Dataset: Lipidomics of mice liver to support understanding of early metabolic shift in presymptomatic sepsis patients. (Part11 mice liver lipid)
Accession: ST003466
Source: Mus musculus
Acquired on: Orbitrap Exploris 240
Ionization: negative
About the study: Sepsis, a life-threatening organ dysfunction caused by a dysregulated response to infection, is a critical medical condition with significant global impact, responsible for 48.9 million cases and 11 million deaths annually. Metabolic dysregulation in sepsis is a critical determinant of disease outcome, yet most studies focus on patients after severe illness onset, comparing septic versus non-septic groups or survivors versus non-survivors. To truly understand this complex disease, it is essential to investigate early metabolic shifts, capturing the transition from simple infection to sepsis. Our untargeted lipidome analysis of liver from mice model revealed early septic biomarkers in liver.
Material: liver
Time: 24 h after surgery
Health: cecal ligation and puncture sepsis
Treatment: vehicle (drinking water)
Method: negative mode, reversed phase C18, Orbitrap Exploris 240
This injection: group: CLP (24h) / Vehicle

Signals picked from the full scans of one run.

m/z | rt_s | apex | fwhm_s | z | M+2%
909.552 | 407 | 7.2e5 | 6 | 1 | 16
841.535 | 407 | 6.2e5 | 10 | - | -
850.560 | 407 | 6.6e7 | 8 | 1 | 16
738.507 | 407 | 5.0e6 | 7 | 1 | 13
918.547 | 407 | 4.0e6 | 10 | 1 | -
902.522 | 407 | 6.9e5 | 10 | 1 | -
842.531 | 407 | 5.3e5 | 10 | 1 | 17
840.531 | 408 | 1.3e6 | 10 | - | -
493.242 | 409 | 1.4e6 | 26 | 1 | 5
893.155 | 409 | 1.1e6 | 9 | 1 | 72
221.025 | 410 | 1.3e6 | 32 | 1 | -
986.534 | 410 | 8.9e5 | 12 | 1 | -
1048.505 | 410 | 8.3e5 | 12 | 1 | 27
920.553 | 410 | 6.9e5 | 10 | - | -
210.950 | 412 | 1.8e6 | 26 | - | -
256.955 | 412 | 1.6e6 | 26 | - | -
299.002 | 412 | 7.9e5 | 31 | - | -
346.018 | 412 | 5.6e5 | 28 | 1 | -
782.637 | 418 | 6.0e5 | 8 | 1 | 13
944.563 | 420 | 6.8e5 | 10 | 1 | -
876.575 | 420 | 6.3e6 | 9 | 1 | 16
856.510 | 420 | 5.9e5 | 9 | 1 | 18
834.528 | 421 | 6.1e6 | 8 | 1 | 19
304.914 | 428 | 7.3e5 | 22 | - | -
887.193 | 430 | 1.6e6 | 6 | 1 | 55
776.544 | 430 | 1.4e6 | 9 | 1 | 12
1083.494 | 432 | 5.1e5 | 5 | 1 | -
1015.507 | 433 | 1.0e6 | 7 | 1 | 24
1021.523 | 433 | 5.3e5 | 5 | 1 | 18
953.536 | 433 | 2.3e6 | 6 | 1 | 16
1001.518 | 433 | 5.5e5 | 6 | 1 | 15
885.549 | 435 | 5.4e7 | 7 | 1 | 16
202.079 | 437 | 2.1e6 | 10 | 1 | -
762.507 | 438 | 7.0e7 | 9 | 1 | 14
826.560 | 438 | 3.0e7 | 10 | 1 | 14
203.087 | 439 | 5.1e5 | 10 | - | -
830.494 | 440 | 2.9e6 | 12 | 1 | 15
892.465 | 441 | 1.7e6 | 12 | 1 | 17
956.516 | 441 | 8.5e5 | 13 | 1 | 20
894.547 | 441 | 1.5e6 | 12 | 1 | 18
816.530 | 441 | 5.2e5 | 12 | - | -
898.482 | 442 | 5.3e5 | 13 | 1 | 23
960.452 | 443 | 6.4e5 | 14 | 1 | -
256.955 | 446 | 1.6e6 | 10 | - | -
210.950 | 446 | 1.6e6 | 10 | - | -
299.002 | 446 | 5.7e5 | 10 | - | -
947.181 | 449 | 7.6e5 | 6 | 1 | 67
852.575 | 450 | 6.1e6 | 11 | 1 | 15
856.510 | 450 | 1.2e6 | 7 | 1 | 22
869.165 | 450 | 1.1e6 | 5 | 1 | 93
747.518 | 450 | 1.1e6 | 8 | 1 | 19
918.481 | 450 | 7.5e5 | 7 | 1 | 16
749.581 | 450 | 5.1e5 | 7 | 1 | -
788.523 | 450 | 1.7e7 | 9 | 1 | 14
810.528 | 450 | 4.0e6 | 8 | 1 | 18
861.550 | 450 | 2.6e6 | 7 | 1 | 13
743.139 | 451 | 2.0e7 | 7 | 1 | 57
833.189 | 451 | 1.6e6 | 7 | 1 | 64
789.144 | 452 | 1.1e6 | 7 | - | -
790.145 | 452 | 9.4e5 | 6 | 1 | 30
580.494 | 452 | 6.0e5 | 7 | 1 | -
744.563 | 452 | 5.3e5 | 8 | - | -
817.156 | 452 | 1.3e6 | 7 | 1 | 67
727.108 | 452 | 8.6e5 | 7 | 1 | 50
202.079 | 454 | 2.1e6 | 12 | 1 | -
203.087 | 454 | 5.1e5 | 12 | - | -
803.196 | 454 | 1.4e6 | 7 | 1 | 60
802.560 | 456 | 1.1e8 | 10 | 1 | 13
595.101 | 458 | 3.6e6 | 7 | 1 | 38
854.522 | 458 | 6.8e5 | 14 | 1 | -
932.518 | 458 | 2.3e6 | 14 | 1 | 18
713.147 | 458 | 1.1e6 | 7 | 1 | 56
667.141 | 459 | 8.5e6 | 7 | 1 | 50
870.547 | 459 | 4.4e6 | 14 | 1 | 15
792.531 | 459 | 1.3e6 | 14 | 1 | 40
493.242 | 461 | 1.2e6 | 25 | - | -
938.533 | 461 | 8.0e5 | 15 | 1 | -
1000.505 | 461 | 9.3e5 | 8 | 1 | 19
206.973 | 462 | 6.5e6 | 37 | - | -
346.018 | 462 | 5.1e5 | 24 | 1 | -
221.025 | 463 | 1.2e6 | 24 | 1 | -
256.955 | 467 | 1.6e6 | 20 | - | -
896.562 | 469 | 1.6e6 | 13 | 1 | -
864.575 | 469 | 7.0e5 | 9 | 1 | 22
828.575 | 470 | 1.8e7 | 11 | 1 | 15
958.533 | 470 | 8.6e5 | 12 | 1 | -
818.547 | 470 | 5.2e5 | 13 | - | -
743.138 | 471 | 9.7e5 | 8 | 1 | 54
868.465 | 471 | 1.2e6 | 9 | 1 | 16
738.507 | 472 | 2.7e7 | 9 | 1 | 13
806.495 | 472 | 2.0e6 | 10 | 1 | 15
936.453 | 472 | 5.8e5 | 10 | 1 | -
1032.091 | 481 | 2.0e6 | 10 | - | -
1030.093 | 481 | 1.5e6 | 10 | - | -
1034.090 | 481 | 1.2e6 | 10 | - | -
1044.118 | 481 | 9.8e5 | 11 | - | -
304.914 | 482 | 8.1e5 | 107 | - | -
387.097 | 482 | 6.1e5 | 9 | 1 | 18
1020.223 | 482 | 6.0e5 | 12 | - | -
943.203 | 482 | 2.9e6 | 9 | 1 | 42
297.047 | 482 | 6.1e5 | 9 | 1 | 17
951.234 | 483 | 1.2e7 | 9 | 1 | 85
1021.197 | 483 | 1.2e7 | 10 | 1 | 81
313.078 | 483 | 4.7e6 | 9 | 1 | 13
239.060 | 483 | 3.1e6 | 9 | - | -
941.205 | 483 | 2.6e6 | 9 | 1 | -
1040.122 | 483 | 2.0e6 | 10 | 1 | 110
223.028 | 483 | 2.0e6 | 9 | - | -
1033.091 | 483 | 1.4e6 | 10 | - | -
1031.094 | 483 | 1.3e6 | 9 | - | -
1035.089 | 483 | 6.9e5 | 10 | - | -
968.224 | 484 | 1.3e6 | 10 | 1 | 75
1026.194 | 484 | 1.3e6 | 10 | 1 | -
1071.179 | 484 | 6.1e5 | 10 | 1 | -
832.510 | 484 | 1.3e6 | 12 | - | -
1019.222 | 484 | 7.9e5 | 10 | - | -
962.468 | 484 | 5.2e5 | 10 | 1 | 19
764.523 | 486 | 1.2e7 | 12 | 1 | 14
1050.152 | 486 | 1.2e6 | 12 | 1 | 78
894.481 | 486 | 7.3e5 | 12 | - | -
887.565 | 486 | 6.9e5 | 8 | 1 | 15
833.514 | 486 | 6.6e5 | 11 | - | -
903.152 | 488 | 7.5e5 | 9 | 1 | 72
852.575 | 488 | 7.3e5 | 16 | - | -
743.139 | 489 | 1.6e7 | 8 | 1 | 56
797.604 | 489 | 2.6e6 | 9 | 1 | 12
869.165 | 489 | 1.8e6 | 9 | 1 | 95
947.181 | 489 | 1.6e6 | 9 | 1 | 66
790.145 | 489 | 8.5e5 | 7 | 1 | 44
896.184 | 489 | 7.8e5 | 9 | 1 | 69
833.189 | 490 | 1.6e6 | 9 | - | -
834.189 | 490 | 1.4e6 | 9 | 1 | 41
789.144 | 490 | 1.0e6 | 8 | - | -
714.507 | 492 | 2.2e7 | 9 | 1 | 11
782.495 | 492 | 2.1e6 | 10 | 1 | 12
844.465 | 493 | 1.3e6 | 10 | 1 | 16
912.452 | 493 | 7.0e5 | 10 | 1 | 17
567.088 | 493 | 5.6e5 | 7 | 1 | 35
850.482 | 494 | 5.8e5 | 10 | - | -
667.141 | 494 | 6.7e5 | 7 | 1 | 46
746.512 | 496 | 1.3e6 | 9 | 1 | 13
776.523 | 505 | 1.3e6 | 9 | 1 | 15
808.510 | 507 | 1.3e6 | 10 | 1 | 15
840.575 | 507 | 6.0e5 | 10 | 1 | 16
740.523 | 507 | 1.2e7 | 9 | 1 | 12
219.845 | 507 | 5.1e5 | 55 | - | -
870.481 | 508 | 7.2e5 | 11 | 1 | 16
764.523 | 522 | 1.2e6 | 15 | 1 | -
816.575 | 529 | 1.3e6 | 11 | 1 | 15
722.513 | 538 | 1.9e6 | 9 | 1 | 12
775.597 | 541 | 9.3e5 | 10 | 1 | 19
946.578 | 542 | 2.0e6 | 10 | 1 | 19
493.242 | 542 | 1.1e6 | 18 | - | -
868.562 | 542 | 6.0e5 | 10 | 1 | 47
878.591 | 542 | 1.8e7 | 10 | 1 | 18
1008.548 | 542 | 1.1e6 | 10 | 1 | -
817.157 | 542 | 8.5e5 | 8 | 1 | 63
1076.537 | 542 | 6.2e5 | 10 | 1 | 20
1014.566 | 543 | 5.3e5 | 11 | 1 | -
752.523 | 544 | 1.3e6 | 10 | 1 | 13
210.950 | 545 | 1.7e6 | 94 | - | -
202.079 | 545 | 5.9e5 | 13 | - | -
748.528 | 545 | 5.3e5 | 15 | - | -
778.560 | 548 | 2.3e6 | 11 | 1 | 13
825.473 | 565 | 5.1e5 | 11 | - | -
804.575 | 568 | 2.4e7 | 12 | 1 | 14
872.563 | 568 | 2.5e6 | 12 | 1 | 15
934.533 | 569 | 1.4e6 | 12 | 1 | 16
1002.520 | 569 | 8.0e5 | 13 | 1 | 17
794.547 | 569 | 8.0e5 | 13 | 1 | 41
940.549 | 569 | 6.6e5 | 14 | 1 | 17
728.523 | 569 | 5.9e5 | 10 | 1 | 12
817.157 | 570 | 9.6e5 | 10 | 1 | 69
961.212 | 571 | 9.9e5 | 9 | 1 | 67
582.510 | 580 | 9.1e6 | 9 | 1 | 11
650.497 | 580 | 4.5e6 | 8 | 1 | 10
572.481 | 580 | 3.2e6 | 9 | 1 | 36
599.500 | 580 | 1.8e6 | 10 | - | -
652.473 | 580 | 7.1e5 | 9 | 1 | 18
249.978 | 581 | 7.0e5 | 3 | - | -
671.398 | 581 | 7.0e5 | 7 | 1 | 32
681.427 | 581 | 6.5e5 | 4 | 1 | -
661.369 | 581 | 5.4e5 | 8 | 1 | -
792.545 | 582 | 5.1e6 | 11 | - | -
600.504 | 582 | 8.0e5 | 9 | 1 | -
926.514 | 582 | 6.5e5 | 14 | 1 | -
854.591 | 583 | 1.6e7 | 12 | 1 | 16
202.079 | 583 | 1.1e6 | 13 | - | -
858.526 | 584 | 2.7e6 | 12 | 1 | 16
790.539 | 584 | 3.3e7 | 11 | 1 | -
920.496 | 584 | 1.5e6 | 12 | 1 | 18
922.578 | 584 | 1.4e6 | 14 | 1 | 16
793.548 | 585 | 1.1e6 | 11 | - | -
984.548 | 585 | 7.6e5 | 13 | - | -
830.591 | 586 | 2.6e6 | 14 | 1 | 14
988.484 | 586 | 7.1e5 | 14 | - | -
803.105 | 586 | 1.2e6 | 10 | - | -
805.104 | 587 | 7.7e5 | 10 | 1 | 24
804.106 | 588 | 8.8e5 | 11 | - | -
219.845 | 591 | 5.1e5 | 18 | - | -
